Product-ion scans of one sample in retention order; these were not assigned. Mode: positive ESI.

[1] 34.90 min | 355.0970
285.0099	3
156.1386	37
100.0763	11
91.0581	4
57.0708	100

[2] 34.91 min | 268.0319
268.0321	9
237.0775	3
204.0879	45
203.0945	3
187.0995	12
173.1195	5
172.1158	90
172.0762	4
128.1439	4
117.0570	3
116.0533	100
95.0861	3
89.0426	5
69.0707	4
59.9911	20
57.0707	46
55.0550	4

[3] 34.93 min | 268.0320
268.0317	9
237.0769	4
204.0878	43
187.0996	12
173.1195	6
172.1158	93
172.0763	4
117.0567	3
116.0533	100
95.0862	3
89.0426	6
83.0863	3
69.0708	3
59.9911	21
57.0707	41
55.0551	4

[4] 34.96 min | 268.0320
268.0318	9
205.0903	3
204.0879	46
187.0995	13
173.1190	5
172.1158	100
172.0762	4
128.1436	3
116.0533	99
89.0426	6
83.0863	3
69.0707	4
59.9911	20
57.0707	41
55.0550	4

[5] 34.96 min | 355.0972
285.0115	7
172.1161	4
156.1387	36
100.0763	12
91.0581	8
58.0741	4
57.0708	100

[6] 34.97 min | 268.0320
268.0322	8
205.0910	3
204.0878	47
187.0996	14
173.1192	5
172.1157	94
172.0764	5
128.1436	3
117.0571	3
116.0533	100
89.0426	7
69.0706	4
59.9911	24
57.0707	46
55.0551	4

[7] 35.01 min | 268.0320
268.0320	8
237.0776	4
205.0898	3
204.0879	46
187.0997	14
173.1192	5
172.1158	95
172.0762	6
123.1173	4
116.0534	100
109.1019	3
95.0862	4
89.0425	5
83.0864	3
69.0707	5
59.9911	21
57.0707	44
55.0551	3

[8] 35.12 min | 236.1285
236.1285	75
221.0507	10
203.0947	5
173.1187	4
172.1158	44
167.0900	5
166.0866	100
151.0628	10
148.0762	15
116.0534	63
109.1014	4
59.9911	13
57.0707	30

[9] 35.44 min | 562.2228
236.0598	9
204.0880	25
178.0324	14
172.1158	74
128.1439	4
123.1174	7
116.0534	100
89.0426	7
59.9911	24
57.0708	39

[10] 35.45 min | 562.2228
236.0597	8
204.0879	24
178.0325	11
172.1158	84
123.1175	9
116.0534	100
89.0426	5
59.9911	23
57.0707	41
55.0551	4

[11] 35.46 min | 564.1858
474.4331	4
173.1193	3
172.1157	10
149.0797	4
148.0760	100
123.1173	5
116.0534	15
59.9911	4
57.0707	7

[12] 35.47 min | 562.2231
236.0601	7
204.0879	21
178.0324	13
172.1158	67
128.1437	3
123.1171	8
116.0533	100
89.0426	6
59.9911	24
57.0707	42
55.0551	4

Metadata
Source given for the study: environmental samples
This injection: method: hydroxyl derivatization
Dataset: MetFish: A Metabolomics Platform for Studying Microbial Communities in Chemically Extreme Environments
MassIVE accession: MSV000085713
